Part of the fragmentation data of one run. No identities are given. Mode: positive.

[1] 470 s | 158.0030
55.935 37
56.050 20
78.998 151
97.008 593
102.091 31
106.992 439
117.960 24
120.024 98
125.003 999
130.008 132
130.065 20
141.018 37
148.019 148
158.003 26

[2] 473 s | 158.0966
55.935 25
56.050 19
60.987 19
68.019 43
72.045 18
78.998 146
95.049 20
97.008 586
102.092 19
106.992 367
117.960 19
120.024 95
125.003 826
130.008 89
141.018 59
148.019 119
158.097 999

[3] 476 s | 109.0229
52.976 317
67.055 999
68.050 682
81.071 566

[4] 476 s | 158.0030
55.935 39
58.066 20
78.998 146
95.086 21
97.008 675
106.992 504
112.113 27
120.024 112
125.003 999
127.007 21
130.008 126
141.018 74
148.019 166
158.003 33

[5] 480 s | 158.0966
55.935 33
57.071 21
78.998 114
95.086 22
97.008 477
106.992 361
112.076 15
120.024 80
125.003 726
130.008 105
141.018 67
148.019 113
158.097 999

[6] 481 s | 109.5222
72.938 999
87.005 760
90.949 899

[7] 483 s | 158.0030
55.935 51
56.050 20
78.998 108
97.008 614
102.092 24
106.992 445
112.076 28
120.024 99
125.003 999
130.008 121
141.018 47
148.019 182
158.003 29

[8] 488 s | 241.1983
57.071 78
75.027 398
81.070 37
93.037 999
116.053 185
119.069 41
143.972 46
200.201 85
230.737 45
241.198 186

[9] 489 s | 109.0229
67.055 999
68.050 584
81.054 365
81.071 373

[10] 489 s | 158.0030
55.935 55
78.998 139
95.086 24
97.008 748
99.012 22
102.092 20
106.992 416
112.113 22
120.024 100
125.003 999
130.008 131
141.019 38
148.018 192

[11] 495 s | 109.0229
67.055 999
68.050 464
72.938 693
81.071 619
87.005 415

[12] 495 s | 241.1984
55.055 52
57.071 54
69.071 42
75.027 408
81.070 39
93.037 999
116.053 186
144.858 38
200.202 74
241.198 293

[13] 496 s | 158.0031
55.935 33
57.071 22
60.988 25
68.973 29
78.998 100
95.050 26
95.086 31
97.008 635
106.992 436
112.076 23
120.024 73
125.003 999
130.008 99
141.018 67
148.018 128
158.003 33

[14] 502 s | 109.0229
67.055 999
68.050 265
87.005 259

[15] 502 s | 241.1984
65.022 41
69.070 49
75.027 412
93.037 999
115.057 52
116.053 180
156.165 39
200.201 87
241.198 283

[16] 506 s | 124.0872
68.097 63
96.045 179
112.040 250
124.087 999

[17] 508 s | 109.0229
67.055 999
68.050 694
70.956 317
81.071 372

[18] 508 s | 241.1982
54.986 32
55.055 40
57.071 40
62.991 56
75.027 323
81.071 42
82.071 31
93.037 999
95.086 48
111.048 37
115.058 78
116.053 206
200.201 60
241.198 197

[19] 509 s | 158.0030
55.935 41
57.071 21
60.987 21
68.017 24
68.021 41
78.998 151
97.008 700
102.092 24
106.992 438
112.076 25
112.112 27
120.024 96
125.003 999
130.008 142
141.019 51
148.019 173
158.003 25

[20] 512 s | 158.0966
55.935 39
56.050 18
57.071 15
72.045 17
78.998 87
95.086 22
97.008 504
102.092 20
106.992 330
112.076 24
112.112 16
117.960 19
120.024 67
125.003 733
130.008 92
141.018 64
148.018 154
158.096 999

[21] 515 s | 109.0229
54.027 374
67.055 999
68.050 922
68.948 637
72.938 491
107.040 389

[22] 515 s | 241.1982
57.071 43
58.919 41
67.055 47
69.071 53
75.027 370
93.037 999
112.910 35
115.058 48
116.053 240
200.201 116
241.197 227

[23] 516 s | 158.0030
55.935 35
57.071 23
78.998 117
97.008 631
102.014 21
106.992 450
112.112 28
120.024 85
125.003 999
130.008 117
141.018 38
148.019 182

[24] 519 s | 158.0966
55.935 42
78.998 122
95.050 15
95.086 21
97.008 527
106.992 315
117.960 25
120.024 78
125.003 740
130.008 85
130.066 25
141.018 77
148.019 129
158.097 999

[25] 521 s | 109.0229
53.957 397
67.055 827
68.050 759
68.948 999
87.005 467

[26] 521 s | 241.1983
75.027 334
93.037 999
95.086 31
116.053 184
173.110 28
200.203 47
241.198 240

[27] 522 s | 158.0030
55.935 30
58.066 22
78.998 124
95.086 37
97.008 713
106.992 555
112.076 26
112.113 23
117.960 23
120.024 127
125.003 999
130.008 131
141.018 50
148.019 163

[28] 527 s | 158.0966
55.935 36
56.050 15
58.066 25
72.045 18
72.938 16
78.998 116
95.087 16
97.008 444
106.992 295
112.076 16
112.112 22
120.024 70
125.003 717
130.008 68
141.018 83
146.963 15
148.018 111
158.096 999

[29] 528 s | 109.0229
67.055 999
68.050 670
81.071 725

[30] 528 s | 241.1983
57.071 43
67.055 36
69.071 52
75.027 374
93.037 999
95.086 38
115.058 48
116.053 240
200.201 60
241.198 282

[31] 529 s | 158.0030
55.935 40
68.974 49
78.998 163
88.923 23
95.086 31
97.008 738
106.898 21
106.992 488
112.076 25
112.113 28
113.024 25
117.960 29
120.024 104
125.003 999
130.008 114
130.066 27
141.018 66
148.018 180
158.003 42

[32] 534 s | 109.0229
67.055 999
68.050 447
72.938 811

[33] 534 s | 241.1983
57.071 48
69.071 36
71.070 26
75.027 372
81.070 29
93.037 999
115.058 35
116.053 217
200.201 34
241.198 357

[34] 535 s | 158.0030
55.935 41
68.974 40
70.066 21
78.998 161
97.008 637
102.092 35
106.992 446
110.984 21
112.076 25
112.112 28
115.964 25
120.024 98
125.003 999
130.008 105
141.018 64
148.019 146
158.003 40

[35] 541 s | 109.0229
65.068 584
67.055 999
81.070 684

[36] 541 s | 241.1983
55.055 25
57.071 31
75.027 355
92.058 24
93.037 999
115.058 34
116.053 185
119.933 26
200.201 46
205.199 30
241.199 231

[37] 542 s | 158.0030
55.935 22
60.987 22
69.071 23
78.998 136
95.086 20
97.008 702
102.092 21
106.992 467
112.076 21
112.112 26
120.024 102
125.003 999
130.008 137
130.065 25
141.019 57
148.019 167
158.004 34

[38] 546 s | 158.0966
55.935 38
57.071 17
78.998 90
95.086 15
97.008 398
106.992 270
112.076 17
112.113 18
117.960 26
120.024 66
125.003 598
128.952 13
130.008 98
131.081 15
141.018 66
148.019 109
158.097 999

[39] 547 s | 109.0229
67.055 679
68.050 999
71.941 349
72.938 658

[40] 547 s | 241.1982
57.071 33
67.055 28
69.071 36
75.027 350
85.005 26
92.117 34
93.037 999
93.070 27
115.058 41
116.053 201
120.937 26
183.903 25
200.201 68
202.867 24
209.985 24
213.166 37
241.198 296

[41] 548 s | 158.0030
53.039 27
55.935 35
68.975 27
68.978 25
70.066 20
78.998 151
97.008 624
102.013 23
106.992 467
117.960 22
120.024 85
125.003 999
130.008 102
141.018 69
148.019 164
158.003 30

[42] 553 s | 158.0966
55.935 30
60.987 19
78.998 118
89.089 15
95.087 16
97.008 507
102.092 25
106.992 320
112.076 16
112.112 26
120.024 59
125.003 754
128.951 20
130.008 109
130.066 17
140.071 16
141.018 76
148.018 130
158.097 999

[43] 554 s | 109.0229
52.998 367
67.055 713
67.925 415
68.050 999
72.938 566
81.071 639

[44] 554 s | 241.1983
55.999 30
69.071 31
75.027 439
93.037 999
115.058 70
116.053 228
148.977 36
200.201 57
223.261 28
241.198 240

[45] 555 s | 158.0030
55.935 35
58.066 21
68.973 24
68.977 23
78.998 138
95.086 25
97.008 622
98.061 22
106.992 462
112.076 41
112.112 24
117.960 24
120.024 105
125.003 999
130.008 130
130.064 22
141.018 93
148.019 167
158.004 26

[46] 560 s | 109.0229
63.056 498
67.055 999
68.050 959
71.941 502
72.938 960
87.004 899
103.992 564

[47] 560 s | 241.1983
55.055 27
68.899 43
75.027 368
81.070 29
83.086 35
93.037 999
115.058 50
116.053 201
163.885 27
196.794 26
200.201 53
241.198 291

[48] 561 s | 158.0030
53.039 28
55.935 40
58.066 39
78.998 157
95.050 27
97.008 671
106.992 571
112.112 37
120.024 112
125.003 999
130.008 151
141.018 81
148.019 165
158.003 42

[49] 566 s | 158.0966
55.935 35
56.050 14
58.066 22
78.998 62
83.050 13
97.008 386
106.992 275
120.024 54
125.003 626
130.008 74
130.066 20
140.071 16
141.018 85
148.019 125
158.097 999

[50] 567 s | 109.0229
67.055 999
68.050 634
72.938 462
87.005 579

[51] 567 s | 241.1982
57.071 45
67.055 26
75.027 406
81.070 26
93.037 999
115.058 55
116.053 196
130.967 28
200.201 66
241.197 225

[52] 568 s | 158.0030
55.935 45
58.066 22
78.998 135
97.008 684
102.092 38
106.992 415
112.113 42
117.960 24
120.024 86
125.003 999
130.008 150
134.099 22
141.019 73
148.019 164
158.003 35

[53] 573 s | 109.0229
68.050 968
72.938 999
81.070 697
94.050 469

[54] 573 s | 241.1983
60.025 22
62.990 21
75.027 337
88.926 21
93.037 999
106.994 28
115.058 32
116.053 241
119.128 21
200.201 55
241.198 265

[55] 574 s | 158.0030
52.047 24
55.935 71
56.050 24
58.066 25
78.998 150
97.008 735
102.014 24
102.092 25
106.992 439
112.112 29
117.960 25
120.024 129
122.994 23
125.003 999
130.008 150
130.065 27
141.018 79
148.019 196
158.004 43

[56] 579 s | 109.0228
67.055 674
68.050 999
70.943 273
72.938 493
74.948 312
87.005 466
90.949 400

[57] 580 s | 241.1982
53.940 23
55.055 32
57.071 36
69.071 23
75.027 353
81.001 32
93.037 999
115.057 41
116.053 220
190.901 27
200.201 48
208.833 24
241.198 321

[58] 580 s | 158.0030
55.935 55
58.066 33
70.066 26
78.998 155
80.015 20
84.881 21
97.008 639
106.992 393
112.076 42
112.112 30
120.024 94
125.003 999
130.008 159
141.018 76
148.018 206
158.002 43

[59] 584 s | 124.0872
53.043 49
56.936 47
96.045 115
112.040 160
124.087 999

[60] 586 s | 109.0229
54.078 424
58.032 296
64.016 360
64.920 307
67.055 999
68.050 581
72.938 875
87.005 609

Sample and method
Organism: Mus musculus
Instrument: Q Exactive
Preparation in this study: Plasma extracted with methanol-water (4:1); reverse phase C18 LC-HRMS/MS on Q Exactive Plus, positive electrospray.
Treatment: antibiotics
Extract: methanol-water (4:1)
Health: healthy
Method: C18 positive, Q Exactive Plus
Material: blood plasma
Strain: C57Bl/6j
Data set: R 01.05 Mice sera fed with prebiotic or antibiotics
